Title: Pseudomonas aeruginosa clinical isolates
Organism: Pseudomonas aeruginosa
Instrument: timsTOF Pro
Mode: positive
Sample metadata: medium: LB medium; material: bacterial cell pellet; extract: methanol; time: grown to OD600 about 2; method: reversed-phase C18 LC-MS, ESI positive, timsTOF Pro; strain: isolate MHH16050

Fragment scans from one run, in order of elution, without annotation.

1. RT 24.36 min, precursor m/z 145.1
m/z | 相対強度
63.7 | 100
91.4 | 1
104.3 | 6
122.2 | 27
132.1 | 72
133.1 | 2

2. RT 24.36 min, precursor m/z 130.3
m/z | 相対強度
46.9 | 8
59.8 | 24
60.8 | 9
61.3 | 4
63.7 | 5
70.7 | 9
73.7 | 6
77.6 | 4
86.6 | 5
88.6 | 100
89.6 | 7
90.5 | 5
130.3 | 63

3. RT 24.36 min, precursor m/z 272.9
m/z | 相対強度
72.7 | 9
93.5 | 6
95.5 | 6
104.3 | 6
144.2 | 12
147.1 | 4
173.0 | 6
180.0 | 4
236.9 | 8
272.9 | 100

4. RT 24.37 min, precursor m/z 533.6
m/z | 相対強度
55.8 | 7
91.5 | 6
95.5 | 12
139.2 | 7
174.0 | 7
175.0 | 5
176.9 | 6
178.9 | 7
185.0 | 5
190.8 | 6
200.9 | 7
205.9 | 5
207.9 | 5
221.9 | 5
222.9 | 5
226.7 | 7
236.9 | 5
245.9 | 6
258.8 | 8
260.8 | 4
290.0 | 6
326.9 | 4
344.3 | 4
349.3 | 8
362.4 | 4
405.7 | 5
445.3 | 5
452.4 | 8
475.8 | 7
481.9 | 5
489.9 | 4
533.6 | 6
533.6 | 100
533.7 | 9
533.7 | 7
533.7 | 4

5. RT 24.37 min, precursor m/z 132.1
m/z | 相対強度
46.9 | 2
59.8 | 11
60.8 | 3
63.7 | 100
65.6 | 58
65.7 | 3
70.7 | 2
72.7 | 2
77.6 | 2
88.6 | 3
93.5 | 3
132.1 | 2

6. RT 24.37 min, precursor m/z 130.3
m/z | 相対強度
46.9 | 10
47.6 | 5
57.8 | 8
59.8 | 8
60.8 | 11
63.7 | 9
70.5 | 4
72.7 | 12
85.1 | 4
87.1 | 4
88.6 | 100
89.6 | 9
130.2 | 12
130.3 | 82

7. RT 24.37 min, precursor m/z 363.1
m/z | 相対強度
91.5 | 100
91.5 | 1
158.9 | 30
159.9 | 4
196.9 | 1
211.9 | 1
226.7 | 11
227.7 | 1
275.9 | 1
328.2 | 1
363.3 | 1

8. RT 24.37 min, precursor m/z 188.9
m/z | 相対強度
65.7 | 14
66.7 | 5
77.6 | 8
79.6 | 5
89.5 | 5
91.5 | 15
92.5 | 7
104.4 | 4
105.4 | 8
115.3 | 4
116.3 | 4
116.3 | 6
117.3 | 7
118.3 | 25
128.2 | 5
131.2 | 4
142.2 | 13
143.1 | 5
143.2 | 25
144.1 | 3
154.1 | 7
155.1 | 2
164.9 | 3
168.0 | 4
169.0 | 17
170.0 | 3
170.0 | 2
171.0 | 3
171.0 | 60
172.0 | 10
172.1 | 2
175.2 | 3
189.0 | 100

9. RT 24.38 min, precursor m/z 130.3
m/z | 相対強度
46.9 | 12
59.8 | 19
60.8 | 36
61.8 | 8
83.6 | 8
86.5 | 7
87.3 | 4
88.6 | 100
89.6 | 5
130.2 | 5
130.3 | 64

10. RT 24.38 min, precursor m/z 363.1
m/z | 相対強度
45.9 | 1
91.5 | 100
92.4 | 2
159.0 | 34
159.0 | 1
226.7 | 11
227.7 | 2
305.0 | 1
363.4 | 1
363.4 | 1

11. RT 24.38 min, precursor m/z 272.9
m/z | 相対強度
130.2 | 9
159.1 | 10
172.0 | 12
173.0 | 5
186.0 | 6
205.8 | 7
215.9 | 7
272.9 | 100

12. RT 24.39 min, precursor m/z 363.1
m/z | 相対強度
91.5 | 100
159.0 | 49
159.9 | 1
226.7 | 14

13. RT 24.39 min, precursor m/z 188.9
m/z | 相対強度
55.8 | 3
78.6 | 1
89.5 | 4
91.5 | 15
97.5 | 3
104.4 | 3
105.4 | 1
106.4 | 3
107.4 | 3
115.3 | 6
116.3 | 7
117.3 | 10
118.3 | 7
119.3 | 10
124.2 | 1
127.3 | 1
142.1 | 2
143.2 | 13
144.2 | 5
145.2 | 4
154.1 | 6
156.1 | 2
168.0 | 3
169.0 | 11
170.0 | 5
171.0 | 42
172.0 | 9
172.0 | 2
175.0 | 2
185.9 | 2
189.0 | 100

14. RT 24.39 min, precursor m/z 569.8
m/z | 相対強度
59.8 | 2
61.8 | 2
91.5 | 44
92.6 | 1
118.3 | 1
125.3 | 1
158.9 | 18
159.9 | 2
174.0 | 2
197.9 | 2
211.9 | 1
226.7 | 100
227.7 | 7
228.7 | 3
242.9 | 1
243.9 | 1
245.0 | 1
250.7 | 1
257.0 | 1
270.0 | 1
274.9 | 1
282.1 | 1
294.8 | 4
302.0 | 1
353.3 | 1
363.1 | 1
410.9 | 1
431.7 | 1
449.4 | 1
510.4 | 1
549.4 | 1
569.4 | 2

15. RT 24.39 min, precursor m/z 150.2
m/z | 相対強度
65.6 | 5
77.6 | 20
91.5 | 9
92.0 | 17
92.5 | 17
105.4 | 6
107.4 | 6
107.4 | 11
115.3 | 7
118.3 | 12
119.3 | 8
120.3 | 7
134.2 | 7
134.2 | 14
135.2 | 33
136.2 | 9
137.0 | 9
150.1 | 8
150.2 | 100

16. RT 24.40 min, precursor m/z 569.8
m/z | 相対強度
91.5 | 74
95.5 | 2
101.5 | 1
121.3 | 1
132.2 | 1
157.0 | 1
157.1 | 1
158.9 | 23
159.1 | 2
162.0 | 2
174.0 | 1
175.0 | 1
189.0 | 2
209.8 | 1
222.9 | 1
224.7 | 4
226.7 | 100
227.7 | 4
228.9 | 1
240.8 | 1
247.0 | 1
271.0 | 2
274.9 | 1
292.7 | 3
297.1 | 1
312.1 | 1
327.2 | 1
366.4 | 1
388.7 | 1
410.8 | 1
437.1 | 1
438.1 | 2
529.6 | 1
568.2 | 2
569.4 | 9
569.5 | 1

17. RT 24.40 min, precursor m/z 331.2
m/z | 相対強度
74.7 | 5
90.6 | 6
99.4 | 15
99.5 | 5
107.4 | 6
158.1 | 7
159.1 | 3
174.0 | 11
193.9 | 9
198.9 | 3
210.9 | 6
222.9 | 10
262.4 | 6
285.9 | 5
300.0 | 4
331.1 | 9
331.2 | 100
331.2 | 5
331.3 | 4

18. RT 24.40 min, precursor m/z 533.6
m/z | 相対強度
63.7 | 5
69.7 | 5
81.5 | 4
91.5 | 17
101.5 | 14
118.3 | 4
121.2 | 7
123.1 | 5
158.9 | 26
159.1 | 6
171.0 | 6
172.0 | 8
190.1 | 6
195.9 | 4
202.0 | 6
226.7 | 11
226.9 | 6
248.4 | 6
251.9 | 4
273.9 | 4
281.9 | 5
282.0 | 5
301.9 | 5
303.0 | 4
320.1 | 5
348.3 | 4
349.3 | 4
363.5 | 5
368.4 | 5
461.4 | 4
531.6 | 5
531.7 | 9
533.5 | 4
533.6 | 7
533.6 | 100
533.7 | 12

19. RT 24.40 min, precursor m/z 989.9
m/z | 相対強度
59.8 | 7
77.6 | 6
81.6 | 7
91.5 | 100
157.0 | 6
159.0 | 68
159.9 | 4
170.0 | 5
175.0 | 6
197.9 | 6
209.8 | 4
226.7 | 41
252.7 | 5
311.9 | 5
331.1 | 5
331.2 | 4
363.1 | 26
375.3 | 4
389.3 | 4
389.6 | 6
396.7 | 4
431.7 | 44
432.7 | 8
436.1 | 6
466.5 | 5
500.6 | 9
569.8 | 5
629.0 | 5
639.2 | 5
687.1 | 4
708.9 | 5
918.4 | 7
955.5 | 9
957.5 | 4
987.7 | 4
988.2 | 4

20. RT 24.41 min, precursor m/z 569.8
m/z | 相対強度
91.5 | 31
101.5 | 3
159.0 | 23
190.9 | 1
226.7 | 100
227.7 | 5
294.8 | 2
431.7 | 1
569.4 | 3

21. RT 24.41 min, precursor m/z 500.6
m/z | 相対強度
63.7 | 2
91.5 | 89
93.4 | 3
101.5 | 3
133.2 | 2
157.9 | 2
158.1 | 2
159.0 | 100
159.0 | 2
159.9 | 1
159.9 | 6
160.9 | 5
161.1 | 2
162.1 | 2
174.0 | 3
191.0 | 2
204.8 | 2
215.9 | 1
221.9 | 3
226.7 | 86
227.7 | 4
244.8 | 2
259.0 | 2
294.8 | 4
300.0 | 2
304.0 | 2
315.0 | 2
370.3 | 2
421.0 | 1
441.3 | 1
443.3 | 1
452.4 | 2
483.8 | 2
498.9 | 1
499.0 | 2
499.1 | 3

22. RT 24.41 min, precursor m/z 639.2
m/z | 相対強度
53.8 | 1
70.7 | 2
81.6 | 2
91.5 | 62
93.4 | 2
102.4 | 2
146.2 | 2
157.0 | 1
159.0 | 27
160.9 | 2
184.9 | 2
213.9 | 2
226.7 | 100
227.7 | 4
228.7 | 3
228.8 | 2
255.9 | 2
265.9 | 1
265.9 | 2
269.8 | 2
292.7 | 3
292.8 | 2
294.8 | 2
296.1 | 2
296.8 | 2
310.1 | 2
340.2 | 1
342.3 | 2
363.1 | 4
425.0 | 2
478.7 | 2
554.1 | 1
568.3 | 2
591.6 | 2
638.8 | 3
638.9 | 8

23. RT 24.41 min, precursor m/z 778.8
m/z | 相対強度
86.6 | 2
88.6 | 4
89.6 | 4
91.5 | 60
112.4 | 3
115.4 | 4
142.2 | 3
157.0 | 5
158.9 | 15
175.0 | 3
178.9 | 6
194.8 | 3
215.9 | 3
216.7 | 2
226.7 | 100
227.7 | 4
228.7 | 3
238.0 | 2
268.0 | 3
292.7 | 4
293.7 | 3
294.8 | 11
297.8 | 3
310.1 | 3
363.1 | 22
374.5 | 3
375.5 | 3
431.7 | 4
447.9 | 3
451.4 | 3
500.6 | 3
603.0 | 3
719.3 | 3
776.6 | 3
778.6 | 3
778.7 | 4

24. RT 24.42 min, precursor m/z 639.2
m/z | 相対強度
59.8 | 1
91.5 | 29
92.5 | 1
159.0 | 18
175.0 | 1
186.0 | 1
187.0 | 1
213.9 | 1
224.7 | 2
226.7 | 100
227.7 | 5
228.7 | 1
292.7 | 2
294.8 | 3
363.1 | 2
637.4 | 1
638.8 | 1
638.9 | 4

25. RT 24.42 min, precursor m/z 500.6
m/z | 相対強度
59.8 | 2
91.5 | 100
131.2 | 2
154.1 | 2
158.8 | 1
158.9 | 67
159.0 | 1
159.9 | 1
160.9 | 1
174.0 | 2
176.0 | 3
192.9 | 2
224.7 | 2
225.8 | 2
226.7 | 91
227.7 | 7
227.8 | 2
227.9 | 1
228.7 | 2
294.8 | 3
294.8 | 2
313.0 | 1
314.1 | 1
372.5 | 1
414.9 | 1
426.0 | 2
442.3 | 1
443.3 | 2
459.5 | 1
460.5 | 2
483.9 | 1
499.0 | 2

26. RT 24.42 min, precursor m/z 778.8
m/z | 相対強度
91.5 | 66
157.0 | 3
159.0 | 24
172.0 | 2
174.0 | 2
176.9 | 2
178.9 | 4
180.9 | 2
193.9 | 3
213.9 | 2
224.7 | 2
225.8 | 3
226.7 | 100
227.7 | 2
228.7 | 2
238.9 | 2
266.8 | 2
274.9 | 2
292.7 | 2
294.8 | 6
294.8 | 2
318.1 | 2
363.1 | 26
363.4 | 2
368.4 | 2
407.8 | 3
431.7 | 10
464.2 | 2
481.8 | 2
500.6 | 2
531.8 | 2
633.6 | 2
776.5 | 2
776.6 | 2
776.6 | 2
778.7 | 8

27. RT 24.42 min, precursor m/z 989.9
m/z | 相対強度
59.8 | 4
91.5 | 100
101.5 | 5
101.5 | 7
134.2 | 4
157.0 | 6
158.9 | 23
162.0 | 4
174.0 | 10
176.0 | 6
212.8 | 4
224.7 | 4
226.7 | 53
256.7 | 5
294.8 | 5
297.8 | 7
307.9 | 5
315.1 | 9
333.1 | 4
337.3 | 5
363.1 | 35
364.1 | 5
365.1 | 4
431.7 | 37
478.7 | 4
498.6 | 9
500.6 | 18
501.6 | 4
527.5 | 6
569.8 | 7
708.9 | 4
865.3 | 5
926.6 | 5
956.0 | 6
986.7 | 4
987.7 | 5

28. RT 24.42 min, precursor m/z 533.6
m/z | 相対強度
57.8 | 7
59.8 | 5
70.7 | 5
91.5 | 8
118.3 | 4
122.3 | 5
141.1 | 4
158.1 | 5
159.0 | 3
162.0 | 3
165.0 | 5
170.0 | 3
183.0 | 5
185.0 | 3
198.9 | 5
199.0 | 6
199.8 | 3
207.9 | 4
226.7 | 8
237.9 | 4
249.9 | 3
258.7 | 5
264.9 | 5
291.0 | 3
292.0 | 4
324.2 | 4
333.2 | 3
348.3 | 3
373.5 | 3
489.0 | 3
531.6 | 3
531.8 | 8
533.5 | 3
533.6 | 100
533.7 | 9
534.0 | 5

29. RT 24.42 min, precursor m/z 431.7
m/z | 相対強度
91.5 | 100
92.4 | 3
93.4 | 1
101.5 | 9
102.5 | 1
132.3 | 1
134.2 | 1
158.9 | 84
159.9 | 2
160.9 | 2
224.7 | 1
226.7 | 50
227.7 | 2
430.1 | 8
432.1 | 1

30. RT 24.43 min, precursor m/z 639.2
m/z | 相対強度
59.8 | 2
91.5 | 52
92.5 | 1
101.5 | 1
101.5 | 2
146.2 | 1
157.1 | 1
159.0 | 20
159.9 | 1
172.0 | 1
182.0 | 1
187.9 | 1
188.0 | 1
189.0 | 1
199.9 | 1
211.9 | 2
225.9 | 1
226.7 | 100
227.6 | 1
227.7 | 3
294.8 | 4
296.1 | 1
303.0 | 1
320.1 | 1
336.1 | 1
352.3 | 2
363.1 | 4
465.6 | 1
466.7 | 1
522.5 | 2
636.8 | 2
636.9 | 1
637.7 | 1
638.8 | 2
638.9 | 8
639.5 | 1

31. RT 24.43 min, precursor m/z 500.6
m/z | 相対強度
90.5 | 2
91.5 | 88
92.5 | 1
93.4 | 2
101.5 | 6
133.2 | 4
134.2 | 2
156.9 | 3
158.9 | 2
158.9 | 85
160.1 | 1
174.0 | 2
184.8 | 2
195.9 | 2
218.0 | 2
226.7 | 100
227.7 | 3
228.7 | 3
237.9 | 2
240.8 | 2
244.9 | 1
247.9 | 2
252.9 | 3
256.9 | 2
259.9 | 2
274.9 | 2
294.8 | 1
300.0 | 2
315.2 | 1
318.1 | 2
426.1 | 1
442.4 | 3
458.5 | 2
472.7 | 1
499.1 | 1
499.1 | 2

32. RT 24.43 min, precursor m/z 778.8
m/z | 相対強度
82.6 | 5
91.5 | 68
132.2 | 3
133.1 | 5
135.1 | 6
158.9 | 73
162.0 | 5
163.0 | 3
164.9 | 3
165.1 | 4
166.1 | 3
178.9 | 6
193.9 | 7
207.9 | 4
214.9 | 3
226.7 | 100
227.7 | 12
231.9 | 5
237.8 | 5
238.7 | 3
294.8 | 4
363.1 | 43
364.1 | 7
431.7 | 54
432.7 | 3
432.7 | 4
500.6 | 24
501.6 | 5
502.6 | 3
503.0 | 3
503.7 | 3
569.8 | 12
579.4 | 4
639.2 | 9
778.6 | 9
778.7 | 7

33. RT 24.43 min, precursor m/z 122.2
m/z | 相対強度
50.8 | 14
51.8 | 12
53.8 | 12
55.8 | 17
63.7 | 100
65.6 | 62
65.7 | 14
77.6 | 36
78.6 | 11
79.6 | 21
92.5 | 7
106.4 | 33
107.4 | 39
120.3 | 35
122.3 | 19

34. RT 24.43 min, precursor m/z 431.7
m/z | 相対強度
59.8 | 2
91.5 | 86
92.5 | 2
101.5 | 15
102.5 | 2
115.3 | 1
158.9 | 100
159.9 | 4
226.7 | 62
227.7 | 3
228.7 | 2
430.1 | 5
432.1 | 1

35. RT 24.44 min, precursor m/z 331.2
m/z | 相対強度
58.8 | 8
69.7 | 7
103.5 | 10
105.3 | 7
107.3 | 3
132.2 | 10
157.1 | 8
158.1 | 5
172.1 | 10
174.0 | 6
174.0 | 7
179.8 | 4
182.0 | 8
185.9 | 5
194.0 | 7
198.9 | 3
200.0 | 5
206.9 | 5
213.0 | 4
223.9 | 3
272.9 | 3
274.9 | 4
296.1 | 5
302.0 | 3
316.1 | 7
331.2 | 100

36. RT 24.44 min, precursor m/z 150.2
m/z | 相対強度
67.7 | 6
106.4 | 10
107.4 | 3
109.2 | 3
120.3 | 5
122.3 | 6
134.2 | 32
135.2 | 21
136.4 | 3
150.2 | 100

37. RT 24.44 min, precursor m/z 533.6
m/z | 相対強度
57.8 | 8
59.8 | 5
73.7 | 5
91.5 | 21
106.4 | 4
124.3 | 4
129.1 | 5
159.0 | 15
160.1 | 4
174.0 | 8
193.9 | 4
214.9 | 4
222.9 | 6
223.9 | 5
226.7 | 11
236.9 | 4
258.7 | 6
283.0 | 4
290.9 | 5
306.1 | 5
308.1 | 5
327.2 | 5
336.3 | 5
345.3 | 4
350.1 | 4
350.4 | 4
433.1 | 4
447.4 | 5
459.5 | 5
495.1 | 4
504.6 | 5
517.3 | 5
531.7 | 6
531.8 | 5
533.6 | 100
533.7 | 16

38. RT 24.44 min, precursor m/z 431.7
m/z | 相対強度
59.8 | 3
91.5 | 91
92.4 | 3
101.5 | 16
134.2 | 1
157.0 | 1
158.9 | 100
159.9 | 2
160.0 | 1
180.0 | 1
226.7 | 69
227.7 | 3
430.1 | 6
432.1 | 2
432.1 | 1

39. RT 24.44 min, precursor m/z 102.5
m/z | 相対強度
58.8 | 22
59.8 | 46
60.8 | 4
60.8 | 15
72.7 | 11
74.7 | 34
102.5 | 100
102.8 | 2

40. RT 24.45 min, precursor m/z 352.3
m/z | 相対強度
57.8 | 5
61.7 | 3
67.7 | 4
81.6 | 100
84.6 | 3
91.5 | 8
94.5 | 18
95.5 | 4
97.5 | 4
108.4 | 9
109.4 | 9
123.3 | 4
123.3 | 4
136.2 | 5
149.0 | 3
149.1 | 3
150.1 | 20
162.0 | 6
165.0 | 4
165.1 | 23
166.1 | 5
167.1 | 4
179.0 | 5
180.9 | 5
191.9 | 3
192.9 | 3
193.9 | 59
194.9 | 5
195.9 | 4
209.9 | 14
216.7 | 3
226.7 | 4
236.9 | 4
249.9 | 3
280.0 | 4
352.3 | 3
